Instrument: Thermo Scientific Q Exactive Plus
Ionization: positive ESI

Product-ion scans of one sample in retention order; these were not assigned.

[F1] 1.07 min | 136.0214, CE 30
[136.0213,1.00] [69.8460,0.78] [94.4008,0.45] [68.9092,0.44] [97.4264,0.42] [61.3202,0.42] [66.9565,0.40] [70.3328,0.40] [90.7522,0.39] [57.7999,0.38] [53.7068,0.34]

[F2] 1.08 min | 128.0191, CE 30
[71.9756,1.00] [76.1909,0.98] [56.9972,0.98] [52.5173,0.91] [58.8129,0.90] [109.9961,0.87] [62.6206,0.82] [62.4030,0.78]

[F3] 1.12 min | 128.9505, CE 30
[87.4603,1.00] [69.3051,0.90] [100.8338,0.86] [117.6054,0.81] [89.4683,0.77] [51.3603,0.75] [86.5665,0.75]

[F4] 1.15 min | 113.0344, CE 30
[67.8910,1.00] [80.6842,0.86] [69.9431,0.82]

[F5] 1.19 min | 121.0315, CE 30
[69.6470,1.00] [97.4215,0.81] [66.9888,0.67] [79.4133,0.67] [72.5447,0.64] [61.8390,0.60]

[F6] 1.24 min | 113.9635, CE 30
[69.5167,1.00] [96.7948,0.75] [83.5404,0.73] [97.4239,0.67] [95.9847,0.61] [104.3392,0.59] [94.2704,0.58] [62.3217,0.52] [61.5181,0.52]

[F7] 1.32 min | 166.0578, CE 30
[120.0805,1.00] [124.0471,0.08] [103.0540,0.04] [121.0839,0.03] [120.0525,0.03] [131.0489,0.03] [123.0438,0.02] [107.0490,0.02]

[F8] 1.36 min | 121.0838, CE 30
[70.4367,1.00] [97.4230,0.96]

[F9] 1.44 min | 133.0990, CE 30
[87.0997,1.00] [86.0966,0.21] [70.0735,0.12] [90.8909,0.02] [69.0707,0.02]

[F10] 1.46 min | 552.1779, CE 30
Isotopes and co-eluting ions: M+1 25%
[152.0564,1.00] [284.0984,0.16]

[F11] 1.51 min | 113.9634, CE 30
[60.1681,1.00] [87.6504,1.00] [79.4440,0.98] [73.5179,0.89] [94.3695,0.89] [53.3269,0.87]

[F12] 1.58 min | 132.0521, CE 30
[86.0964,1.00] [97.4234,0.10] [69.2736,0.08] [84.4962,0.04] [69.2705,0.04] [84.6611,0.04]

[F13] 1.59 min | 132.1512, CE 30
[86.0964,1.00] [68.9262,0.11] [97.4250,0.06] [57.3908,0.04] [61.5740,0.04] [65.3450,0.04] [68.9081,0.03]

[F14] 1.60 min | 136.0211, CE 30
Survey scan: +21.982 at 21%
[136.0211,1.00] [104.0172,0.41] [88.6820,0.36] [102.8432,0.32]

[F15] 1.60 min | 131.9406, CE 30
[86.0965,1.00] [97.4252,0.06] [79.0385,0.05] [62.3533,0.05] [68.6843,0.05]

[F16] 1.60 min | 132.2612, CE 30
[86.0964,1.00] [87.7689,0.04] [70.6763,0.04] [52.9357,0.03] [68.4846,0.03]

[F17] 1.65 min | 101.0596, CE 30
[83.0707,1.00]

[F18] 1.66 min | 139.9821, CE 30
[116.9657,1.00] [139.9820,0.50] [64.9031,0.17] [64.0011,0.15]

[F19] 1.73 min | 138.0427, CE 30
[95.6124,1.00] [94.0357,0.89] [122.5393,0.79] [91.6544,0.75] [53.4323,0.70] [94.8506,0.69] [100.5426,0.64]

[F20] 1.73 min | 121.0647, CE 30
[69.7272,1.00] [77.0549,0.97] [110.4953,0.91]

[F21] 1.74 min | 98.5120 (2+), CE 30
[81.0700,1.00] [79.0543,0.31] [72.9376,0.22] [70.0656,0.22] [87.0040,0.18] [113.9634,0.16] [57.9354,0.15] [131.9743,0.13] [71.0497,0.12] [55.0548,0.11] [69.0340,0.10] [69.3543,0.10] [90.9477,0.10] [56.9428,0.09]

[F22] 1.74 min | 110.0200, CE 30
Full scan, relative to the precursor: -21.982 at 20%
[69.5860,1.00] [97.4239,0.61] [71.3019,0.56] [52.5276,0.53] [91.6426,0.53] [92.3275,0.51] [79.5019,0.50] [57.2663,0.48]

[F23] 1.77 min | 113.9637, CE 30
[68.2482,1.00] [68.2444,0.75] [97.4259,0.64] [98.5111,0.38] [74.5389,0.35]

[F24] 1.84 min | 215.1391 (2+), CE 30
[70.0656,1.00] [215.1391,0.28] [116.0706,0.08] [128.1071,0.07] [84.0809,0.07] [72.0813,0.06] [169.1336,0.05] [129.1018,0.03] [86.0965,0.03] [72.0448,0.02]

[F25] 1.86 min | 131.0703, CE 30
[86.0965,1.00] [70.6767,0.64] [55.0391,0.54] [60.3054,0.53] [97.4247,0.49] [70.3926,0.49] [59.0791,0.46] [51.1877,0.44]

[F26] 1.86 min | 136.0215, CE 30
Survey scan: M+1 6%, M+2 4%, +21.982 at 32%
[136.0210,1.00] [70.0211,0.60] [98.1042,0.43] [50.0316,0.42]

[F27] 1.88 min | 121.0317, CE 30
[70.6617,1.00] [64.3279,0.89] [50.3125,0.86] [90.8547,0.82] [52.8706,0.79]

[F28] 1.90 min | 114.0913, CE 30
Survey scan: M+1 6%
[60.5072,1.00]

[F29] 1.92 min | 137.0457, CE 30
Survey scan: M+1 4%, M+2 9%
[137.0456,1.00] [53.4456,0.22] [64.0881,0.21] [53.1764,0.20] [70.6753,0.20] [112.5547,0.20]

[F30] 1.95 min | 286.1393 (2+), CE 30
[112.0755,1.00] [140.0703,0.74] [70.0655,0.50] [169.1329,0.08] [157.0968,0.08] [69.0306,0.07] [286.1388,0.06] [84.0809,0.05] [97.4219,0.04] [153.0402,0.04] [197.1284,0.03] [124.0393,0.03] [72.0812,0.03] [491.9293,0.03]

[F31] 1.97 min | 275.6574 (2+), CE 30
[112.0756,1.00] [86.0965,0.96] [85.0285,0.79] [84.0809,0.69] [70.0656,0.59] [233.6365,0.39] [128.1068,0.31] [215.6372,0.24] [197.0901,0.21] [130.0854,0.19] [143.1174,0.18] [69.0340,0.17] [129.1022,0.17] [230.1387,0.17]

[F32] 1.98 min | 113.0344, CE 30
[69.3993,1.00] [71.3502,0.44] [71.5300,0.44] [60.9349,0.44] [50.2013,0.44] [51.2367,0.41]

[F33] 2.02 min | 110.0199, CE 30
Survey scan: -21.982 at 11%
[68.9081,1.00] [68.1568,0.79] [66.4492,0.78] [61.5647,0.75] [81.9671,0.73] [60.0954,0.71] [53.4242,0.67] [80.6663,0.67]

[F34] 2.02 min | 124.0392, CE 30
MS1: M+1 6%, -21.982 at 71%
[70.6742,1.00] [67.6062,0.89] [87.2223,0.86] [64.4639,0.81] [59.2483,0.80] [109.4196,0.80] [86.8829,0.77] [68.5208,0.73] [57.7869,0.72] [58.5975,0.71] [61.6234,0.65]

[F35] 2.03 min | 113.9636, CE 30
[68.2453,1.00] [97.4261,0.51] [97.4203,0.24] [104.0180,0.20] [61.0181,0.19] [56.3971,0.19] [86.7521,0.18]

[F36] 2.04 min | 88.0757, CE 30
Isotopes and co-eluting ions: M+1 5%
[88.0757,1.00] [70.0655,0.02]

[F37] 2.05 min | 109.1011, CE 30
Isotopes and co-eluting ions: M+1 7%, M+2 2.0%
[70.0640,1.00] [73.8161,0.95] [68.7146,0.93]

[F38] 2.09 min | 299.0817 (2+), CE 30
[136.0615,1.00] [97.0282,0.13] [137.0651,0.04] [166.0724,0.03] [299.0823,0.02]

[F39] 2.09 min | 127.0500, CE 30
[81.4119,1.00] [58.5550,0.93] [90.5408,0.93] [53.8545,0.91] [85.8719,0.88] [50.9599,0.83] [55.6447,0.80]

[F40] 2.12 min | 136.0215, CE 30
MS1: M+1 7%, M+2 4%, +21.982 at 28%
[136.0211,1.00] [69.8453,0.41] [97.4221,0.40] [112.0130,0.33] [87.5910,0.31] [51.7160,0.27]

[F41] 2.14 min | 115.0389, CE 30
[89.2779,1.00]

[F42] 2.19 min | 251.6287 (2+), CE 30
[98.9841,1.00] [156.0767,0.74] [59.0497,0.41] [110.0711,0.35] [85.0283,0.32] [227.1132,0.23] [86.0966,0.19] [209.6082,0.17] [128.1070,0.17] [97.0282,0.15] [191.6077,0.12] [340.1964,0.10] [73.0288,0.09] [127.0391,0.08]

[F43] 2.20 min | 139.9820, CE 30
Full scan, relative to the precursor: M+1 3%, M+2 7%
[116.9659,1.00] [139.9819,0.74] [97.4242,0.27] [84.5615,0.22] [52.5620,0.22] [87.3218,0.19] [80.9449,0.18] [72.2984,0.18]

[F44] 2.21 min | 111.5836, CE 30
[69.1997,1.00] [97.4260,0.60] [96.1653,0.49] [68.6951,0.46] [63.3660,0.45] [74.4152,0.43]

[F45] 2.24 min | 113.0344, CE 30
[69.6171,1.00] [97.4241,0.89] [69.6138,0.82] [75.0092,0.77] [58.6775,0.73] [85.3854,0.69] [55.1928,0.68] [60.5661,0.66] [62.2010,0.64]

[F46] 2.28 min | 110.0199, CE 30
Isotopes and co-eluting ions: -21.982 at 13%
[97.4238,1.00] [72.3743,0.89] [57.2706,0.82] [108.3936,0.73]

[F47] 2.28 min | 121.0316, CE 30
[64.7915,1.00] [90.4355,1.00] [84.4649,0.93] [61.4165,0.88] [72.8468,0.88]

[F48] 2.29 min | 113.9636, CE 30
[97.4248,1.00] [68.2430,0.82] [68.2468,0.64] [70.4693,0.37] [100.3709,0.36] [97.4187,0.35] [81.1543,0.35] [58.5321,0.35] [76.9032,0.31] [58.5351,0.31] [66.5779,0.30] [72.7342,0.29] [55.6766,0.27]

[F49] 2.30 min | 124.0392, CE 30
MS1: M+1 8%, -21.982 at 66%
[77.4469,1.00] [87.8191,0.84] [70.3110,0.83] [51.6297,0.83] [111.8255,0.78] [57.5733,0.74]

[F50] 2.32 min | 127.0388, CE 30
[97.4230,1.00] [107.3094,0.63] [108.7319,0.62] [70.0656,0.57]

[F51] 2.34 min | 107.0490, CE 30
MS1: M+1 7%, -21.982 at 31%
[58.5387,1.00] [83.0887,0.85] [58.8323,0.84] [79.7797,0.83] [58.4531,0.82]

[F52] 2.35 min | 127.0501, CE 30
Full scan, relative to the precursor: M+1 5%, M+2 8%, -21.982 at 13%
[75.7042,1.00] [121.9033,0.77] [54.9980,0.76] [54.6150,0.76]

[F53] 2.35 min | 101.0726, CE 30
[76.8595,1.00] [98.5110,0.83]

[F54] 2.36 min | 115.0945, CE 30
[103.9895,1.00]

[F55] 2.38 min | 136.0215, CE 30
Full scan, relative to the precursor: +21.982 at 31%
[136.0213,1.00] [70.0551,0.39] [116.5503,0.27]

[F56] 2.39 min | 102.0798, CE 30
[94.9335,1.00] [86.0800,0.93] [51.5868,0.74] [53.8895,0.68]

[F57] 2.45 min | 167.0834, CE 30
[121.0840,1.00] [120.0806,0.16] [132.0523,0.04] [104.0573,0.04]

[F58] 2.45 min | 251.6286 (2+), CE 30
[98.9840,1.00] [59.0496,0.44] [110.0711,0.30] [156.0765,0.29] [86.0966,0.21] [85.0285,0.20] [128.1069,0.14] [227.1139,0.13] [136.0758,0.12] [69.0341,0.11] [56.5109,0.08] [104.0525,0.08] [266.2820,0.08] [209.1030,0.08]

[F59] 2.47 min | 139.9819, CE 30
[116.9660,1.00] [139.9819,0.54]

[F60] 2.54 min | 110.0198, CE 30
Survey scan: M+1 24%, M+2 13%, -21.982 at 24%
[69.5378,1.00] [92.1674,0.98]
